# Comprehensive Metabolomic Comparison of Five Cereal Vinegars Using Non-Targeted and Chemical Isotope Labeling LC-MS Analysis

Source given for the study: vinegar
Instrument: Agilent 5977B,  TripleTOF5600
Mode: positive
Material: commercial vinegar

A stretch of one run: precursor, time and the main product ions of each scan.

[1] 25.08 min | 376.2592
# STRONG
302.185, 376.255
# WEAK
57.073, 125.072, 209.124, 218.128, 219.112, 275.173, 292.197, 293.180

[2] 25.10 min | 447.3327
# STRONG
72.083, 343.004, 376.263
# WEAK
147.072, 207.028, 293.186, 376.241

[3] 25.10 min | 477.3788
# STRONG
102.128, 376.262

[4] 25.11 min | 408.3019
# STRONG
377.257, 377.273
# WEAK
57.073, 149.015, 293.205

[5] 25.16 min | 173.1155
# STRONG
55.936, 62.983, 71.063, 76.023, 90.902, 131.929
# WEAK
88.015, 90.975, 91.054, 132.006

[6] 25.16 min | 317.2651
# STRONG
69.069, 81.067, 84.963, 95.088
# WEAK
83.082, 97.109

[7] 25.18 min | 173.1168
# STRONG
55.937, 72.938, 90.903, 131.930
# WEAK
62.983, 67.053, 70.055, 76.022, 88.010, 104.006

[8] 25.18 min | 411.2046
# STRONG
211.062, 333.175, 351.170, 365.166
# WEAK
172.864, 181.053, 229.070, 351.195

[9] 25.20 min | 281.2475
# STRONG
84.958, 150.030, 151.027, 151.036, 179.001, 180.960, 235.001, 248.995, 265.019
# WEAK
81.069

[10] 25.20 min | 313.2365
# STRONG
141.052, 167.060, 168.063, 195.045, 267.134
# WEAK
84.960, 140.050, 168.080, 182.079, 267.145

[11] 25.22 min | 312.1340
# STRONG
167.063, 266.125
# WEAK
140.050, 181.073, 195.043, 195.056, 208.033, 213.068, 252.908, 312.131

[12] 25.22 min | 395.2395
# STRONG
195.097, 335.197, 335.225, 378.268
# WEAK
67.055

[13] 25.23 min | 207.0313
# STRONG
165.907, 178.075, 191.006, 207.034
# WEAK
67.938, 91.051

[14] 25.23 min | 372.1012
# STRONG
73.049, 98.986, 249.984, 250.967, 251.963, 266.998, 267.995, 282.047, 356.074
# WEAK
269.982

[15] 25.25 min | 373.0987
# STRONG
73.047, 98.986, 250.984, 252.969, 266.997, 268.997, 357.077
# WEAK
74.049, 209.032, 283.044

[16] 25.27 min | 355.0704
# STRONG
73.047, 254.861, 266.995, 355.070
# WEAK
168.863, 177.135, 250.952, 250.962, 250.978

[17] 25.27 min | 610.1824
# STRONG
266.994, 281.051, 355.069, 400.988, 610.183
# WEAK
221.070, 221.085, 265.025, 384.950, 400.965

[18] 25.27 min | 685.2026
# STRONG
207.037, 221.086, 267.010, 282.056, 341.016, 342.013, 356.081, 430.088
# WEAK
342.031, 430.076

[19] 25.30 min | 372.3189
# STRONG
73.048, 98.986, 250.970, 251.968, 266.026, 266.998, 267.999, 282.057, 356.066
# WEAK
356.082

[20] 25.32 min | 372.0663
# STRONG
73.050, 249.990, 250.972, 251.976, 266.999, 268.002, 356.066
# WEAK
74.048, 98.986, 223.933

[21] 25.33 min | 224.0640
# STRONG
163.967, 191.001, 192.002, 207.034, 208.031
# WEAK
118.914, 134.014, 141.952, 161.949, 190.021

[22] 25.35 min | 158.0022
# STRONG
70.070, 72.989, 84.961, 88.978, 116.974, 143.072, 156.081
# WEAK
60.990, 72.938, 116.986

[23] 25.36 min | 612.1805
# STRONG
73.049, 221.086, 266.996, 268.984, 281.045, 355.079, 356.069, 357.068, 612.182
# WEAK
326.962

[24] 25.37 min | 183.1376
# STRONG
55.936, 56.945, 67.934, 77.040, 97.967, 105.036, 115.058, 140.054, 141.958
# WEAK
98.986

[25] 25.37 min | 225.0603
# STRONG
193.000, 209.031
# WEAK
73.045, 95.085, 118.920, 120.998, 164.974, 166.984, 191.018, 208.027

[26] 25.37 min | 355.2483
# STRONG
250.958, 266.986, 267.004
# WEAK
73.050, 95.086, 133.101

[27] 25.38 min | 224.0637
# STRONG
191.999, 208.035
# WEAK
67.940, 119.001, 134.016, 161.956, 163.966, 165.980, 176.977, 207.036

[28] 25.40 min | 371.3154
# STRONG
73.048, 248.987, 250.967, 266.998, 281.053, 355.069
# WEAK
147.061, 206.998, 265.025, 268.976

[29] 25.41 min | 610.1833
# STRONG
221.085, 266.996, 281.049, 355.069, 610.185
# WEAK
73.047, 147.063, 250.973, 326.970, 400.979

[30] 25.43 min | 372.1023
# STRONG
73.050, 251.968, 266.997, 268.000, 282.042, 356.083
# WEAK
133.012, 249.993, 250.964, 356.059

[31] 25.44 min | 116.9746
# STRONG
61.033, 70.067, 71.933, 72.935, 74.931
# WEAK
56.062, 57.942, 59.052, 71.072, 72.046

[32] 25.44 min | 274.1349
# STRONG
173.062, 201.030, 201.048, 256.266
# WEAK
57.073, 70.065, 88.073, 96.929, 128.067, 256.246

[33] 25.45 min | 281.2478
# STRONG
84.962, 149.023, 150.021, 151.033, 248.972, 248.986
# WEAK
65.045, 151.015

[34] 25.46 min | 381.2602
# STRONG
381.259
# WEAK
144.960, 196.971, 226.056

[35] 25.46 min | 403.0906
# STRONG
197.956, 313.105, 385.083
# WEAK
129.017, 188.104, 279.087

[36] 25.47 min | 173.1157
# STRONG
90.904, 131.926
# WEAK
55.936, 55.942, 56.943, 60.996, 62.987, 69.049, 70.050, 88.018

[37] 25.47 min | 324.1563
# STRONG
149.019, 149.027, 279.090
# WEAK
82.991, 140.911, 201.050

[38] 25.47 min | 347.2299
# STRONG
200.104, 256.169, 302.163
# WEAK
128.063, 140.898, 143.089, 171.099, 186.124, 188.114, 302.182

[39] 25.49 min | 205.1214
# STRONG
65.041, 87.046, 91.052, 121.024, 149.021
# WEAK
57.070, 69.074, 77.040, 81.072, 109.093

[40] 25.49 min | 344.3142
# STRONG
98.985, 152.060, 250.995, 327.075
# WEAK
80.968, 119.031, 174.992, 233.034, 327.047, 327.085

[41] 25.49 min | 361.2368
# STRONG
93.073, 121.067, 156.894, 231.082
# WEAK
67.059, 91.051

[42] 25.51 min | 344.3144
# STRONG
98.985, 327.078
# WEAK
101.023, 152.058, 153.067, 174.989, 251.042

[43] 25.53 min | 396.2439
# STRONG
195.105, 336.240, 396.246
# WEAK
149.027, 149.968, 221.958

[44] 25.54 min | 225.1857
# STRONG
193.001, 209.032
# WEAK
105.030, 134.910, 135.016, 154.065, 162.947, 168.081, 191.004, 191.026

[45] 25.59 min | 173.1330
# STRONG
90.904, 131.930
# WEAK
55.937, 62.984, 76.021, 88.010, 90.976, 103.032, 132.004, 143.083

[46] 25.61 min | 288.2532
# STRONG
116.067, 288.250
# WEAK
73.029, 73.034, 86.064, 98.973, 102.051, 140.983, 201.003, 210.218

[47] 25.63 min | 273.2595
# STRONG
255.251, 273.255
# WEAK
81.076, 95.088, 98.971, 109.104

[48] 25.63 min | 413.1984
# STRONG
295.088, 301.139, 317.183, 353.186, 413.192
# WEAK
295.104

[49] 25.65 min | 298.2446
# STRONG
179.997, 191.999, 249.991, 266.019, 282.048
# WEAK
73.048, 175.157, 182.881, 206.018, 208.030

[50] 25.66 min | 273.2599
# STRONG
255.246
# WEAK
55.059, 67.056, 81.070, 100.074, 119.087, 140.914, 190.941

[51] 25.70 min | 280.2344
# STRONG
149.022, 150.025, 202.046
# WEAK
65.042, 93.038, 121.023, 121.034, 122.031, 145.100, 201.043

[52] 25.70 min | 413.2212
# STRONG
335.189, 353.192, 353.216
# WEAK
189.009, 227.036, 301.124, 301.138, 301.151, 305.178, 353.166

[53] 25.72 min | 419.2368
# STRONG
149.023, 323.197, 341.207, 359.218
# WEAK
71.088, 85.106, 121.028, 127.146, 187.077, 243.088

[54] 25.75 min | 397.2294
# STRONG
337.237, 397.226
# WEAK
253.031, 279.119

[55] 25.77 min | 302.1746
# STRONG
143.085, 188.104, 256.168
# WEAK
127.008, 128.063, 145.100, 172.085, 172.115, 200.098, 200.111

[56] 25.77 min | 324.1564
# STRONG
149.020, 201.049, 279.097
# WEAK
57.072

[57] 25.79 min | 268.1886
# STRONG
105.039, 166.116, 191.030, 222.187
# WEAK
59.051, 67.055, 84.961, 93.063, 96.045, 136.057

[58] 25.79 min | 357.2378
# STRONG
55.936, 86.101, 87.048, 115.037, 187.972, 240.079
# WEAK
57.072, 100.933, 227.034, 269.840

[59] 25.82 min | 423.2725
# STRONG
423.272
# WEAK
335.241, 387.163

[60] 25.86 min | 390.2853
# STRONG
67.056, 73.048, 155.103, 173.117, 252.964, 268.998, 277.216, 295.219, 357.066
# WEAK
283.046

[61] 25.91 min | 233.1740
# STRONG
56.945, 84.961, 130.924, 130.999, 132.936, 132.941, 145.020, 148.933
# WEAK
56.966, 160.078

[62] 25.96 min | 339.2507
# STRONG
339.247
# WEAK
82.993, 84.964, 93.073, 165.019, 171.002, 203.846, 235.865

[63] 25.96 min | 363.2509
# STRONG
363.250
# WEAK
74.930, 84.957, 111.016, 156.888, 160.987, 160.994, 217.050, 251.046, 261.050

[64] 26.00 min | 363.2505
# STRONG
261.048, 363.250
# WEAK
56.970, 261.031

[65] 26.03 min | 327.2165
# STRONG
98.984, 152.062
# WEAK
80.976, 153.062, 168.060, 174.995, 215.019, 227.080, 228.096, 251.047

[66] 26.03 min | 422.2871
# STRONG
362.239, 362.270, 362.296
# WEAK
127.114

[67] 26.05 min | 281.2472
# STRONG
149.027, 150.029, 151.027, 151.035, 191.003, 201.889, 205.020, 248.979, 248.994, 265.014

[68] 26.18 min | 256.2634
# STRONG
84.960, 140.917, 167.076, 214.919, 256.261
# WEAK
96.927, 132.907, 165.070, 180.079, 182.093

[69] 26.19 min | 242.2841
# STRONG
71.087, 72.938, 172.859, 242.282
# WEAK
55.936, 57.072, 97.969, 100.935, 130.161, 141.957

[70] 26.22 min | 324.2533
# STRONG
149.023, 201.039, 279.094
# WEAK
71.089, 82.990, 115.077, 188.912, 201.051, 222.870, 271.205

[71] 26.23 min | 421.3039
# STRONG
79.060, 114.091, 161.087, 199.110, 339.216, 375.179, 386.091, 403.282, 403.300, 403.323

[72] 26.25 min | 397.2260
# STRONG
333.180, 337.231
# WEAK
55.941, 279.128, 333.164, 379.293

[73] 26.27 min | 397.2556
# STRONG
333.177, 337.229, 397.260
# WEAK
138.973, 211.061, 235.099, 279.038, 317.188, 337.246, 351.172

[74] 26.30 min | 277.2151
# STRONG
55.938, 57.073, 84.957, 152.063, 169.088, 179.101, 194.930, 235.171, 241.204, 277.216

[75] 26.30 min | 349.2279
# STRONG
269.195, 270.193, 296.172, 314.186, 332.197
# WEAK
91.055, 130.072, 156.098, 184.127, 286.177

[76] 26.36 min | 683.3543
# STRONG
353.166, 353.184
# WEAK
683.352

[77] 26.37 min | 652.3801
# STRONG
321.198, 443.222, 607.310
# WEAK
73.066, 515.262

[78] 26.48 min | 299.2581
# STRONG
207.016, 250.979, 250.995, 267.016, 283.039
# WEAK
72.936, 91.054, 163.141, 178.993, 192.994

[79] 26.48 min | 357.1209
# STRONG
55.938, 87.048, 115.038, 129.004, 142.976, 172.993, 198.031, 214.030, 273.042
# WEAK
202.991

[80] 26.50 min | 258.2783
# STRONG
258.282
# WEAK
55.935, 57.069, 70.960, 86.092, 90.097, 156.888, 188.982, 198.902, 199.862

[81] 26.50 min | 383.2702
# STRONG
187.127, 383.269
# WEAK
127.004, 130.997, 167.009, 282.846, 365.233

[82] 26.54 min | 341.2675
# STRONG
65.044, 152.060, 165.067, 215.031, 229.040, 265.056
# WEAK
91.052, 181.064, 228.099, 233.034

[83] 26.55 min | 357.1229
# STRONG
87.042, 115.037, 128.999, 198.027, 198.038, 202.996, 214.027, 229.040, 252.962, 339.182

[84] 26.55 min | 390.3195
# STRONG
268.990, 357.054, 357.083
# WEAK
84.961, 151.077, 269.006

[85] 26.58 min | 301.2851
# STRONG
127.007
# WEAK
84.956, 110.980, 213.059, 255.121, 255.158, 285.033, 285.046

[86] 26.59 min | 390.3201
# STRONG
73.049, 268.997, 357.067
# WEAK
157.113, 251.957, 252.969, 267.011, 270.974, 283.036, 373.099

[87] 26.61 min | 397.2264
# STRONG
141.961, 211.057, 333.174, 335.184, 351.176, 352.239, 397.230
# WEAK
137.032, 182.919, 195.071

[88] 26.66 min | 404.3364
# STRONG
217.053, 261.033
# WEAK
126.069, 160.990, 213.106

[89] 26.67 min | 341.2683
# STRONG
113.100, 152.060, 165.066, 167.088, 215.025, 228.095, 229.040, 247.059, 265.061, 277.218

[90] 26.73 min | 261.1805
# STRONG
72.047, 84.961, 105.036, 127.885, 201.889
# WEAK
86.059, 105.069, 128.104, 173.941, 205.135

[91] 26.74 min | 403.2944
# STRONG
69.074, 128.064, 147.080, 185.083, 271.102, 273.188, 295.085, 344.264, 403.292
# WEAK
114.093

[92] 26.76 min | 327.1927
# STRONG
80.973, 98.985, 152.064, 215.025, 233.032, 327.190
# WEAK
151.050, 168.052, 174.997, 251.044

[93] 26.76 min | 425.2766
# STRONG
425.275
# WEAK
55.937, 149.022

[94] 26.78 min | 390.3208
# STRONG
252.952, 268.996, 357.067
# WEAK
73.051, 209.039, 252.960, 267.996, 356.053, 356.084, 357.027

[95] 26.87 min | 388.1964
# STRONG
73.048, 175.015, 176.018, 250.968, 266.999, 331.128, 332.133, 355.070, 388.198
# WEAK
276.073

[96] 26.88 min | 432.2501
# STRONG
175.014, 331.129, 387.189
# WEAK
83.050, 227.043, 231.076, 275.069

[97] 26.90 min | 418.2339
# STRONG
175.020, 331.126, 387.186
# WEAK
71.051, 83.048, 331.148, 387.208

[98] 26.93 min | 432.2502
# STRONG
175.014, 331.129, 387.197
# WEAK
83.052, 157.006, 231.080, 275.071

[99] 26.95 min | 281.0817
# STRONG
71.961, 84.962, 88.023, 116.053, 149.026, 150.026, 151.026, 202.054, 205.010, 248.986

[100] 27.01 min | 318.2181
# STRONG
223.111, 267.171, 285.184, 318.219
# WEAK
211.116, 213.129, 228.147, 238.137, 282.268, 300.207

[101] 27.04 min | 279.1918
# STRONG
149.023
# WEAK
65.040, 93.035, 121.028, 173.050, 201.046

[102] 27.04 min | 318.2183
# STRONG
213.131, 238.132, 267.171, 285.189, 300.206
# WEAK
182.081, 228.145, 237.124, 239.138, 257.162

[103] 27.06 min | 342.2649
# STRONG
127.008, 153.069, 165.067, 166.067, 182.073, 229.041, 255.131, 279.194, 301.124, 301.143

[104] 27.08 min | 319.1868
# STRONG
77.037, 79.056, 107.046, 110.979, 157.047, 175.112, 185.133, 263.144
# WEAK
118.921, 140.983

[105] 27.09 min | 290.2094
# STRONG
84.962, 156.889, 184.863, 201.877, 242.236
# WEAK
57.072

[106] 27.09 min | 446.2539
# STRONG
119.087, 132.104, 135.084, 415.210, 415.231
# WEAK
83.049, 147.070, 281.132, 342.008, 342.024

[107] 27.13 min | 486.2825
# STRONG
72.083, 119.088, 441.194
# WEAK
119.076, 135.082, 242.132

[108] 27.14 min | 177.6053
# STRONG
56.946, 56.967, 72.938
# WEAK
55.934, 65.040, 71.930, 90.901

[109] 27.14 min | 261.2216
# STRONG
91.056, 117.937, 127.880, 160.988, 201.892

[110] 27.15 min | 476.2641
# STRONG
119.087, 135.083, 415.202
# WEAK
91.056, 107.083, 107.092, 129.050

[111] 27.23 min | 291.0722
# STRONG
144.975, 188.968
# WEAK
61.013, 84.975, 88.956, 172.962, 172.982, 174.093, 231.003, 231.016

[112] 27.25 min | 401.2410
# STRONG
200.105, 242.157
# WEAK
91.056, 143.084, 155.090, 242.146, 270.162, 356.122

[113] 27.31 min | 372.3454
# STRONG
73.049, 249.988, 250.970, 251.967, 267.001, 267.999, 282.054, 356.067
# WEAK
74.050, 266.024

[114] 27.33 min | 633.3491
# STRONG
506.262
# WEAK
187.115, 189.128, 191.141, 265.118, 293.186, 321.167, 321.195, 377.250, 506.291

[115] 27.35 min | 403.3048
# STRONG
139.001, 267.084, 279.233, 385.093
# WEAK
81.071, 149.131, 151.147, 185.081, 204.047, 261.224

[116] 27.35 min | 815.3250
# STRONG
625.232, 815.313
# WEAK
281.085, 367.129, 453.184, 711.297, 729.297, 815.333

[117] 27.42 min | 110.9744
# STRONG
57.936, 67.044, 69.072, 69.937, 81.057, 81.939, 84.957, 98.955
# WEAK
55.937, 81.045

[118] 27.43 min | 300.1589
# STRONG
128.061, 186.089, 198.093, 254.147
# WEAK
141.076, 143.072, 186.099, 251.990, 282.044, 284.046
